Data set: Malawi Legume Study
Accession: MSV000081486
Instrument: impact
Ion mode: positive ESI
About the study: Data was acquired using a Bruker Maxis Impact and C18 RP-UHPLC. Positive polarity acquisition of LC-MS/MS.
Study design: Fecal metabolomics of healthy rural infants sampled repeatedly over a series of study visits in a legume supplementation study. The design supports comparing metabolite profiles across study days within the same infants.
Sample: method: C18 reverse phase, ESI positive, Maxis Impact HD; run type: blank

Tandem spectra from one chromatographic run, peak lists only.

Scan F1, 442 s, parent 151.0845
133.075:999 110.071:923 82.945:735 113.984:584 149.114:565 111.088:528 91.056:433 124.079:377 94.062:339

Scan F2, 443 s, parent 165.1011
124.087:999 83.061:88 148.086:82 125.086:55 84.046:39 125.067:29 152.009:27 108.061:25 149.078:20 85.039:18 148.058:16 146.094:15 125.957:12

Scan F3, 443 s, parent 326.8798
90.977:999 158.965:299 148.009:122 132.996:104 312.999:101 91.979:91 120.987:88 261.907:88 135.008:85 155.959:75 172.988:75 256.124:75 87.978:72 299.110:72 191.015:66 198.993:66 225.068:66 265.146:66 158.932:63 183.063:63 191.905:63 269.858:63 284.100:63 310.972:63 177.019:60 190.899:60 233.901:60 186.088:57

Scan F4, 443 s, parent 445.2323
445.237:999 443.336:814 184.889:301 263.966:111 443.247:93 331.952:84 375.022:81 162.919:79 101.058:66 139.142:63 443.183:63 130.099:59 175.000:59 261.028:59 404.272:59 185.869:56 205.115:56 311.047:56 218.920:54 242.009:54 341.206:54 342.190:54 346.793:54 399.774:54 254.067:50 304.946:50 390.162:50 305.141:47

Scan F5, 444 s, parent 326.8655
90.978:999 158.963:469 325.139:127 107.964:101 190.972:97 197.071:97 104.124:94 114.092:90 207.131:84 162.072:70 227.089:70 325.185:70 104.992:67 233.129:67 293.220:64 141.087:57 191.031:57 284.979:57 261.891:54

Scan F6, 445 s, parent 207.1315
165.114:999 83.063:412 149.067:331 124.090:287 148.086:268 166.084:262 125.091:206 178.058:187 84.068:175 108.092:169 190.102:137 136.088:119 164.114:112 166.134:100

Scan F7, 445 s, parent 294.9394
158.964:999 226.951:315 90.977:217 179.067:111 158.988:103 293.163:90 145.937:87 152.007:71 159.950:71 183.063:62 195.109:62 170.026:60 123.041:57 213.120:57 235.047:54 247.977:54 82.945:52 159.968:52 228.143:52 179.111:49 226.915:49 253.073:49 161.970:46 253.122:46

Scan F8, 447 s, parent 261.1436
90.980:999 126.027:378 179.094:302 124.090:277 189.086:260 193.046:243 107.968:218 235.091:210 158.961:193 207.087:193 184.069:176 190.055:176 220.070:168 177.154:159

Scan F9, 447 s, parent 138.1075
122.086:999 123.078:959 80.947:679 97.076:679 83.057:639

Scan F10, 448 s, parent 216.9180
80.948:999 90.979:719 148.988:451 191.130:402 201.108:378 215.250:366 214.107:353 93.074:305 82.947:280 133.076:244 198.106:244 148.036:219 176.118:207 189.076:207

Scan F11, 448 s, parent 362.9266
226.950:999 90.977:608 158.965:379 361.145:309 361.271:98 233.028:90 243.096:75 81.070:72 126.033:70 243.190:70 304.236:70 121.001:64 163.065:64 144.988:62 170.030:62 82.947:59 162.908:59 192.902:59 208.947:57 295.148:54 296.982:54 360.245:54 191.011:51 226.858:51 361.235:51 149.104:49 345.190:46 90.953:44

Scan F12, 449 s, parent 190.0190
104.008:999 147.051:401 87.979:360 125.074:269 130.023:218 122.019:213 166.965:203 147.019:178 149.089:157 188.102:157 150.071:147 104.044:132 131.061:132 122.082:127 149.106:127 172.087:122 105.002:112 149.122:107 150.103:107 176.108:91 146.083:86

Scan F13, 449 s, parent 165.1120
124.087:999 165.113:635 107.061:138 148.089:128 125.079:120 83.060:91 123.091:91 134.073:44 84.045:30 106.063:30 149.088:30 147.091:25

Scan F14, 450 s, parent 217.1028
217.105:999 80.948:312 90.976:178 82.945:58 98.945:50 215.106:39 133.076:37 107.967:29 134.071:29 173.111:27 174.055:27 150.145:23 171.018:23 192.974:22 173.981:18

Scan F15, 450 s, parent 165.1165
124.087:999 165.113:431 148.089:156 125.072:76 149.069:48 123.092:42 151.012:33 135.104:29 105.070:28 124.043:27 108.060:26 136.089:26 84.064:25 120.080:24 124.870:24 84.044:23 150.116:21 147.095:19 138.102:18 83.059:16

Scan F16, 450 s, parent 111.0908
111.091:999 88.003:147 96.010:147 97.012:98 89.002:81 97.004:76 105.011:62

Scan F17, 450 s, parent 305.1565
305.157:999 113.058:112 82.029:106 163.904:103 97.068:100 87.977:91 191.989:85 128.062:72 189.977:72 184.997:66 303.173:60 134.997:57 211.070:57 212.233:54 170.032:51

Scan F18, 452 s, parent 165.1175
124.086:999 165.114:516 148.088:273 125.086:83 125.068:62 84.045:56 123.091:56 107.057:52 149.074:44 150.064:32 163.032:29 83.060:18 108.043:18 122.069:17 81.040:15

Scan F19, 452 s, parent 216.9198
80.947:999 90.976:301 188.121:267 90.960:241 176.125:241 150.065:233 215.090:215 134.081:189 174.106:181 82.945:146

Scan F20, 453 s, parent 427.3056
427.304:999 90.977:310 226.953:126 123.040:83 190.916:83 158.959:73 223.103:68 130.098:60 204.929:60 184.891:54 326.803:54 249.139:53 295.910:53 137.061:51 148.986:51 80.950:45 226.003:45 425.042:45 425.335:45 183.064:41 309.130:41 357.948:41 425.285:39 425.372:39 91.978:38 425.260:38 121.055:36 393.165:36

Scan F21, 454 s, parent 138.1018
138.104:999 98.071:83 95.060:67 122.068:51 123.068:45 79.057:43

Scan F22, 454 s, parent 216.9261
80.949:999 82.946:430 177.084:367 216.928:329 173.988:291 158.968:253 179.128:253

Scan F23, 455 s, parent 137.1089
137.107:999 136.089:171 136.058:46

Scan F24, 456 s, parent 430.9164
226.952:999 158.964:407 429.321:289 428.311:253 429.284:242 90.978:234 363.192:116 191.019:102 100.113:83 160.970:83 162.999:77 169.032:74 189.042:72 192.179:69 298.038:69 268.845:66 290.917:66 362.945:66 253.149:63 295.887:55 244.013:52 244.079:52 292.997:52 297.173:52 322.984:52 429.151:52 147.012:50 193.998:50

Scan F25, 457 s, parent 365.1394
365.138:999 90.977:322 226.950:263 184.889:108 158.968:104 307.117:53 128.952:41 80.951:36 233.017:36 195.968:34 227.945:34 169.033:32 159.182:29 161.922:29 168.035:29 298.988:29 363.113:29 363.276:29 158.944:28 169.094:28 191.027:28 207.105:28 321.915:28 82.945:27 363.214:24 216.967:22

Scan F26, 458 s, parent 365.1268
90.978:999 158.964:821 226.949:561 227.958:268 243.102:225 252.876:221 233.962:174 105.035:153 230.917:145 123.042:140 184.894:128 229.009:115 87.977:111 89.050:106 327.170:106 306.137:102 363.184:102 197.031:98 227.015:98 181.079:89 210.994:89 227.987:89 253.876:89 229.087:85 210.094:81 253.134:81 363.249:81 182.891:77

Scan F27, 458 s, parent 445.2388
445.241:999 443.339:513 216.921:133 184.887:116 399.250:97 141.966:79 107.966:60 243.943:57 277.147:53 136.079:47 342.204:47 133.985:45 195.102:45 237.150:45 274.061:45 113.057:44 390.166:44 138.063:42 259.035:42 341.202:42 104.009:39 233.110:39 239.085:39 264.931:39 331.951:39 191.020:37 252.874:36 442.366:36

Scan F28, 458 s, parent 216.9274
80.948:999 90.978:323 148.985:213 80.056:183 159.093:170 188.082:158 108.983:152 117.055:152 173.079:146 160.090:122 175.112:110 194.962:110 105.005:103 149.083:103 173.108:103 215.082:97

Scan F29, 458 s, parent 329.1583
329.158:999 90.977:518 158.966:165 207.122:128 148.010:104 149.067:96 274.126:85 125.022:80 100.076:74 327.252:74 91.982:69 127.048:69 255.120:69 192.112:64 197.076:64 198.042:64 261.046:61 263.094:61 190.025:58 92.982:56 191.017:56 212.039:56 254.144:56 263.927:56 268.063:56 283.158:56 120.986:53 213.011:50

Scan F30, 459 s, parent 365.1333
365.136:999 158.964:142 90.976:112 226.952:103 184.890:50 148.050:36 200.956:34 323.170:29 255.155:28 321.916:28 253.929:26 217.933:24 250.076:24 155.062:23 306.241:23 191.121:22 326.150:21 363.119:21 121.103:20 297.135:20 316.026:20 182.892:19 363.177:19 229.043:18 195.964:17 291.118:16 339.222:16 363.234:16
